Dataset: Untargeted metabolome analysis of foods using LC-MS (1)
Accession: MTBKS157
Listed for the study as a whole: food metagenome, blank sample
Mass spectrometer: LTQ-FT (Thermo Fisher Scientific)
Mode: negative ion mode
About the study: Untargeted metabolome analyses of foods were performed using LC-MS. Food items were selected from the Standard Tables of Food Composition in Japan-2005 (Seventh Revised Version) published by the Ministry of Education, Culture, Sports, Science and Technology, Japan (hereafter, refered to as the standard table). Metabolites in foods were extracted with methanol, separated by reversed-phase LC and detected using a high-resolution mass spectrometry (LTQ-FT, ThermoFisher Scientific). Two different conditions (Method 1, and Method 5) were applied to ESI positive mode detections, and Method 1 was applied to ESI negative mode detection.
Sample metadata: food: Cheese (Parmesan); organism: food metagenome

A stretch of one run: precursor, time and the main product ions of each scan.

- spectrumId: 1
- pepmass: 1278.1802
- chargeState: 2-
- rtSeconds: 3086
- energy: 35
m/e, RA
1234.1643, 32
1234.7889, 7
1256.1869, 100
END

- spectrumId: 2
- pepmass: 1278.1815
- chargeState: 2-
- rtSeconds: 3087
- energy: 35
m/e, RA
1234.5073, 37
1255.8562, 6
1256.4672, 100
END

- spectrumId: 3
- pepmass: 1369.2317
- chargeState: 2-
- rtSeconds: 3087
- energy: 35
m/e, RA
1325.2577, 33
1347.2045, 100
END

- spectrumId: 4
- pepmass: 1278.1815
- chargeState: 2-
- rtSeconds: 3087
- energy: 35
m/e, RA
1225.7637, 7
1234.2572, 59
1247.3252, 3
1256.2107, 100
1298.4224, 3
1974.8684, 2
END

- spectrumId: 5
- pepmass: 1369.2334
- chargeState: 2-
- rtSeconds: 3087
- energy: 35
m/e, RA
1325.6433, 35
1347.6193, 100
1348.3621, 1
END

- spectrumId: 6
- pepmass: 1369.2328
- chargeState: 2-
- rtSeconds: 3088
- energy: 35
m/e, RA
1325.2710, 19
1332.0571, 1
1347.1577, 100
1950.0612, 1
END

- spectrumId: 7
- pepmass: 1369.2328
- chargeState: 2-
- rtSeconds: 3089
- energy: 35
m/e, RA
1326.1094, 35
1348.0304, 100
END

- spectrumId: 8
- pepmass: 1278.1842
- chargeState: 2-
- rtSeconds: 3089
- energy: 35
m/e, RA
1234.2986, 42
1247.4465, 1
1256.2424, 100
END

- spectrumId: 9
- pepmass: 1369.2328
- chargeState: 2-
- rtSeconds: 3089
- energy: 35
m/e, RA
1326.3279, 29
1348.2693, 100
END

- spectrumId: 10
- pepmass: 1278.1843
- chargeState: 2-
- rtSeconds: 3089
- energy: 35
m/e, RA
1225.4501, 1
1234.5034, 37
1256.4182, 100
END

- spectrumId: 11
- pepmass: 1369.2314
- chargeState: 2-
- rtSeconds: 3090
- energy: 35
m/e, RA
1316.2355, 1
1325.1866, 27
1338.8004, 1
1347.1675, 100
1916.8494, 4
END

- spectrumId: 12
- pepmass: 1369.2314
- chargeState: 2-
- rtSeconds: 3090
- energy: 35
m/e, RA
1325.8765, 31
1347.8442, 100
END

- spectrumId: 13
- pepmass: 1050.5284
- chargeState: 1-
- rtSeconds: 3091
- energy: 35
m/e, RA
374.2942, 13
489.3506, 8
656.4650, 3
674.4117, 14
715.3748, 5
733.5002, 17
841.6210, 7
885.4224, 18
988.6355, 6
1032.4951, 100
END

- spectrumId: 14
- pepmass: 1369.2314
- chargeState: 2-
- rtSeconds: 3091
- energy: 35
m/e, RA
1326.2911, 29
1348.2397, 100
END

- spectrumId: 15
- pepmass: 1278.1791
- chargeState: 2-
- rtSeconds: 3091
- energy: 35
m/e, RA
1234.1158, 46
1247.3516, 1
1256.1650, 100
END

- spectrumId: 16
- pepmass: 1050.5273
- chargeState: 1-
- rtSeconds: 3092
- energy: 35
m/e, RA
374.2653, 15
489.3257, 7
674.4127, 19
675.4659, 3
715.4259, 4
733.4274, 15
841.4900, 7
885.3811, 16
988.6835, 7
1032.5968, 100
END

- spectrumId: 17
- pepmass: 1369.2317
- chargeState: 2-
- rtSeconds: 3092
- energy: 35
m/e, RA
1326.0789, 30
1348.0002, 100
END

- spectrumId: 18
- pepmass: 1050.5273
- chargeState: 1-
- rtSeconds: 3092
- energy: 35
m/e, RA
374.2116, 18
489.3376, 10
674.4213, 21
675.4813, 10
733.4260, 19
734.5276, 7
885.3894, 22
886.5605, 8
1032.5106, 100
1033.4945, 67
END

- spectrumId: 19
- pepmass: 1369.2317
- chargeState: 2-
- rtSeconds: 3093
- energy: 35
m/e, RA
1326.3553, 31
1339.4186, 1
1348.3040, 100
END

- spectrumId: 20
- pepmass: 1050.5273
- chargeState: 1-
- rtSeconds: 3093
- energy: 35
m/e, RA
374.2126, 14
375.2783, 9
675.4410, 18
733.4546, 8
734.4920, 17
842.5094, 9
886.4624, 23
887.5432, 9
1033.5425, 100
1034.5878, 89
END

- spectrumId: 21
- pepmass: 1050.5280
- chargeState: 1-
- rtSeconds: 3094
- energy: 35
m/e, RA
374.2683, 14
489.3098, 9
656.4562, 3
674.3950, 21
715.4524, 4
733.3842, 16
841.5704, 7
885.5214, 19
988.6609, 7
1032.5774, 100
END

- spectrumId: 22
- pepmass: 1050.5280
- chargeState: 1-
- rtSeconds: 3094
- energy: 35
m/e, RA
374.2624, 22
489.3027, 10
674.4261, 20
675.4428, 14
733.4298, 19
734.3515, 10
885.4030, 24
886.5659, 14
1032.5411, 100
1033.5116, 92
END

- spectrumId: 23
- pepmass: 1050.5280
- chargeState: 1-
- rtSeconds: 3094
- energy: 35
m/e, RA
374.2756, 13
375.3725, 8
675.3893, 16
733.5147, 10
734.4856, 14
735.4746, 9
886.4316, 19
887.5256, 11
1033.5645, 100
1034.5393, 87
END

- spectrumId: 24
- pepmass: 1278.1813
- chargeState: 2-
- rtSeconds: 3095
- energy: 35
m/e, RA
1234.1599, 45
1256.1147, 100
END

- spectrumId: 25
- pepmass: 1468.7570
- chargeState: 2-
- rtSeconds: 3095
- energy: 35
m/e, RA
1114.5146, 64
1115.6139, 79
1116.5854, 79
1131.0142, 50
1387.9077, 59
1449.6761, 76
1453.4523, 68
1806.8586, 100
1807.8810, 85
1996.4689, 78
END

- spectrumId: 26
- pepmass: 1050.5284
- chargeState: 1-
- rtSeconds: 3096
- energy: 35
m/e, RA
374.2809, 23
489.3608, 13
674.4569, 24
675.4888, 15
733.4623, 23
734.5200, 11
885.4927, 25
886.4390, 12
1032.5359, 96
1033.5146, 100
END

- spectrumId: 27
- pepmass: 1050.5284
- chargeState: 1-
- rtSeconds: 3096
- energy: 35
m/e, RA
374.2340, 11
375.2916, 8
674.4555, 8
675.4351, 17
733.4926, 6
734.4781, 13
886.4818, 21
887.5986, 8
1033.5012, 100
1034.6075, 52
END

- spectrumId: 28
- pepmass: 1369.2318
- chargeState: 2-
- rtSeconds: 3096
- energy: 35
m/e, RA
1327.0662, 36
1349.0823, 100
1971.0831, 1
END

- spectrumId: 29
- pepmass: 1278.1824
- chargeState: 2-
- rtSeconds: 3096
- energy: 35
m/e, RA
1234.8730, 38
1256.8184, 100
END

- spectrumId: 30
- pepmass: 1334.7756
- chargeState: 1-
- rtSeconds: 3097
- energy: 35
m/e, RA
507.3865, 21
750.4098, 7
878.4952, 6
992.6548, 31
993.7310, 9
1037.6758, 11
1159.5875, 15
1203.6558, 26
1272.7136, 6
1316.6687, 100
END

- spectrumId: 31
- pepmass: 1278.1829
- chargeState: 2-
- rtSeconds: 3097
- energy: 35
m/e, RA
1226.0356, 1
1234.9274, 36
1256.8400, 100
1257.6648, 1
END

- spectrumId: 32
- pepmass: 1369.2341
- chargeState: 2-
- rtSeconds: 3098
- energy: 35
m/e, RA
1327.0667, 33
1349.0374, 100
END

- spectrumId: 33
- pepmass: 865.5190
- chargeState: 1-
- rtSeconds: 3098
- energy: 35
m/e, RA
340.3170, 3
471.3691, 8
492.4763, 5
507.4401, 8
570.4204, 4
604.5825, 4
669.5497, 7
690.4982, 14
716.5469, 5
734.4729, 100
END

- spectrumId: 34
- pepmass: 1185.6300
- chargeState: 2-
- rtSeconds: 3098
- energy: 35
m/e, RA
792.4652, 9
1006.8024, 27
1007.6619, 7
1079.8986, 7
1120.4402, 16
1141.3276, 40
1163.1959, 100
1167.3342, 8
1558.8142, 11
1559.7623, 8
END

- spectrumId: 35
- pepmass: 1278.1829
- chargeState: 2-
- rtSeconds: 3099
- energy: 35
m/e, RA
1226.5852, 1
1235.4631, 40
1256.7411, 3
1257.4341, 100
END

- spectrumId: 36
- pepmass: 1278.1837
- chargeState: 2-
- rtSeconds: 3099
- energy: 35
m/e, RA
1234.9177, 39
1256.8354, 100
1933.2693, 1
END

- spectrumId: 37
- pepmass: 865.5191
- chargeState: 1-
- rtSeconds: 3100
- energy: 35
m/e, RA
471.4182, 8
489.4630, 3
492.3948, 4
507.4509, 7
570.5103, 3
604.5666, 6
669.5276, 6
690.5436, 14
716.5318, 5
734.4668, 100
END

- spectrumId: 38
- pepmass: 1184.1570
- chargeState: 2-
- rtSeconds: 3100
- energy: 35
m/e, RA
792.4951, 12
997.8851, 8
1006.8710, 38
1111.4050, 11
1120.3954, 19
1141.1764, 35
1163.1858, 100
1166.9583, 9
1558.6967, 13
1559.6891, 10
END

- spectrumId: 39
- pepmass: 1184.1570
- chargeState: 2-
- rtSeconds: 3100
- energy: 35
m/e, RA
792.5112, 37
997.7338, 32
1006.4985, 100
1007.1011, 86
1120.3333, 84
1163.7664, 34
1166.9596, 21
1167.7969, 22
1430.7914, 43
1558.7756, 82
END

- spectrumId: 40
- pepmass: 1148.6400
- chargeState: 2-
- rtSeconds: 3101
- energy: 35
m/e, RA
588.0837, 24
630.3740, 30
905.0460, 72
951.4863, 21
1020.6631, 100
1130.8992, 73
1131.4991, 21
1132.4050, 77
1940.9594, 29
1973.1893, 18
END

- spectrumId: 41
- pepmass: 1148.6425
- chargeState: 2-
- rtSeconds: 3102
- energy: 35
m/e, RA
831.2581, 27
924.0625, 91
1020.5638, 44
1105.4863, 76
1107.5925, 33
1113.4321, 46
1130.4641, 28
1131.2271, 100
1132.7358, 51
1969.9705, 91
END

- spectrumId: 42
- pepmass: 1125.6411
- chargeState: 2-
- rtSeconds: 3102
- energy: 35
m/e, RA
439.3938, 15
832.2131, 18
840.8416, 28
953.8854, 31
962.8978, 91
1058.8652, 16
1104.9768, 100
1117.3340, 15
1468.6508, 15
1569.7976, 17
END

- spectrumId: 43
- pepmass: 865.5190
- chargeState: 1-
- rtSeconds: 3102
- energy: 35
m/e, RA
340.3123, 2
471.3470, 11
492.4614, 3
507.4284, 6
570.4147, 4
604.4498, 5
669.5726, 6
690.6025, 17
716.4816, 6
734.4539, 100
END

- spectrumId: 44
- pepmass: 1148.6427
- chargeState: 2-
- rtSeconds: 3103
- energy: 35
m/e, RA
661.4702, 64
809.4160, 14
813.4800, 28
854.8911, 17
939.9373, 27
1104.5117, 100
1922.2006, 38
1961.6049, 26
1967.1102, 13
1970.1010, 52
END

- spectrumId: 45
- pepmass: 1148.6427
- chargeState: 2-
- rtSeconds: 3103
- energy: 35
m/e, RA
529.6740, 18
683.7288, 28
905.6091, 13
1020.6042, 17
1042.0337, 13
1059.8466, 12
1131.6588, 29
1881.4387, 100
1968.7494, 22
1992.5594, 23
END

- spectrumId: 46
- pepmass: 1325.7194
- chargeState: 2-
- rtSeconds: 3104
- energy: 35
m/e, RA
1281.7913, 34
1294.7723, 1
1303.6790, 100
1991.9301, 3
END

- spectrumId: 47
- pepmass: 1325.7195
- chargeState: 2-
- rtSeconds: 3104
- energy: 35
m/e, RA
1282.1270, 32
1304.0887, 100
1304.7079, 2
END

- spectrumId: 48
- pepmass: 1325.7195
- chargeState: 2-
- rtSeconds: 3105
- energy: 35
m/e, RA
1104.4038, 4
1281.6602, 40
1294.6368, 2
1303.6460, 100
1304.3650, 1
END

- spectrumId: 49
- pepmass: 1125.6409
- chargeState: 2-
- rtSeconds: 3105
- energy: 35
m/e, RA
439.4278, 15
840.7930, 14
905.7493, 17
953.8628, 23
962.8320, 100
1104.8606, 82
1117.3970, 17
1569.9047, 18
1570.8717, 16
1811.9021, 20
END

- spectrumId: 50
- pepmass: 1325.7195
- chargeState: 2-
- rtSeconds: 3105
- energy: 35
m/e, RA
1282.3508, 32
1304.2815, 100
END

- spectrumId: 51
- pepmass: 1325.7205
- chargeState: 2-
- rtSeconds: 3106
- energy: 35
m/e, RA
1281.6598, 35
1282.3024, 3
1303.6228, 100
1304.2925, 5
END

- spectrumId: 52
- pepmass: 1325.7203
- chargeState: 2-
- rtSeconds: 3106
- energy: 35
m/e, RA
1282.0365, 38
1303.3531, 6
1304.0131, 100
1304.8625, 1
END

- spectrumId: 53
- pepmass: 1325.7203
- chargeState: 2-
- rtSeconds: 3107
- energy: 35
m/e, RA
1095.5247, 3
1096.2087, 3
1104.5811, 23
1113.2234, 2
1117.8948, 4
1281.7168, 34
1303.6030, 100
1307.5217, 2
1310.4888, 7
1450.1130, 2
END

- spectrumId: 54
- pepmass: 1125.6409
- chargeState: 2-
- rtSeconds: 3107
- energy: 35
m/e, RA
840.8116, 32
953.9170, 39
962.5824, 55
963.3087, 62
1104.8931, 100
1105.6521, 24
1117.3424, 24
1569.8911, 29
1570.7982, 20
1811.8694, 25
END

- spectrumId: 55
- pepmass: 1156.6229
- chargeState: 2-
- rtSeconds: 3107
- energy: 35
m/e, RA
1112.8257, 47
1134.7479, 100
END

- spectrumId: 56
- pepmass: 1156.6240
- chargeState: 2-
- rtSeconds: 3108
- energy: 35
m/e, RA
1112.6443, 27
1113.2708, 18
1125.8198, 1
1134.7415, 100
END

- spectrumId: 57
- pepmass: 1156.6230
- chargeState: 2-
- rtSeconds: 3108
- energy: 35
m/e, RA
1112.6396, 53
1134.5316, 100
END

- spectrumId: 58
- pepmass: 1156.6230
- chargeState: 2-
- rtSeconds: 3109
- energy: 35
m/e, RA
1112.3831, 1
1113.0316, 43
1134.9327, 100
END

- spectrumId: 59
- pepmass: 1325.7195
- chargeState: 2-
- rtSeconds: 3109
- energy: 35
m/e, RA
1281.7373, 34
1294.8524, 1
1303.6843, 100
END

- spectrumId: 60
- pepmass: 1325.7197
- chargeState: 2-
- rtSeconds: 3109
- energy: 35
m/e, RA
1282.1620, 32
1304.0748, 100
1304.7378, 2
END
